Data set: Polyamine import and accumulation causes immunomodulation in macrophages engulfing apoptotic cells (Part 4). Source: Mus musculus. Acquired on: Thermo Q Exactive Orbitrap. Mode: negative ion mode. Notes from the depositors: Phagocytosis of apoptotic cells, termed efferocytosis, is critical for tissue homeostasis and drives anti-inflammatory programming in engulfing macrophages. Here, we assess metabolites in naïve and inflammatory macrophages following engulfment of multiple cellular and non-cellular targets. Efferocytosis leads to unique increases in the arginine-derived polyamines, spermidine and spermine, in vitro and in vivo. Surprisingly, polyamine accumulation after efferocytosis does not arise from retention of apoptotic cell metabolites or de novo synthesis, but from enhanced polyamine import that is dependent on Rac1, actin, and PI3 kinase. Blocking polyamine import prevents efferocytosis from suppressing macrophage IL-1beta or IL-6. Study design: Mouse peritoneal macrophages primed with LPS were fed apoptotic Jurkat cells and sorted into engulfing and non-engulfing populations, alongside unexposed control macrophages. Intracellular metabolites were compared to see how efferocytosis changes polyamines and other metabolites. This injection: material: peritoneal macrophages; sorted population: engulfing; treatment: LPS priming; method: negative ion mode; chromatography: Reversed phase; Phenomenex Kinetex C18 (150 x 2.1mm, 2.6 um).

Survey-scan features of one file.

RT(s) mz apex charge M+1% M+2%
48 305.041 3.4e4 - - -
48 277.987 2.7e4 - - -
48 896.980 2.2e4 - - -
48 670.467 1.9e4 - - -
48 972.950 1.9e4 - - -
49 740.980 2.3e4 - - -
49 795.006 2.2e4 - - -
49 836.006 2.0e4 - - -
49 754.996 6.2e4 - - -
49 650.967 4.4e4 - - -
49 836.986 3.9e4 - - -
49 387.052 2.5e4 - - -
49 798.045 2.4e4 - - -
49 889.990 2.0e4 - - -
49 659.979 1.9e4 - - -
50 778.954 5.4e4 - - -
50 848.973 2.8e4 - - -
50 291.024 2.6e4 - - -
50 840.979 2.4e4 - - -
50 195.983 2.0e4 - - -
50 193.008 1.8e4 - - -
50 538.020 1.6e5 - - -
50 814.979 3.5e4 - - -
50 881.001 3.3e4 - - -
50 673.994 2.9e4 - - -
50 800.958 2.2e4 - - -
50 267.021 1.7e4 - - -
50 620.023 1.1e5 - - -
50 634.038 9.6e4 - - -
50 553.036 4.5e4 - - -
50 942.959 4.0e4 - - -
51 509.989 3.8e4 - - -
51 828.998 2.9e4 - - -
51 717.043 1.6e4 - - -
51 776.016 2.7e4 - - -
51 130.086 1.9e5 - - -
51 797.041 8.8e4 - - -
51 798.999 5.6e4 - - -
51 442.956 5.5e4 - - -
51 141.028 3.8e4 - - -
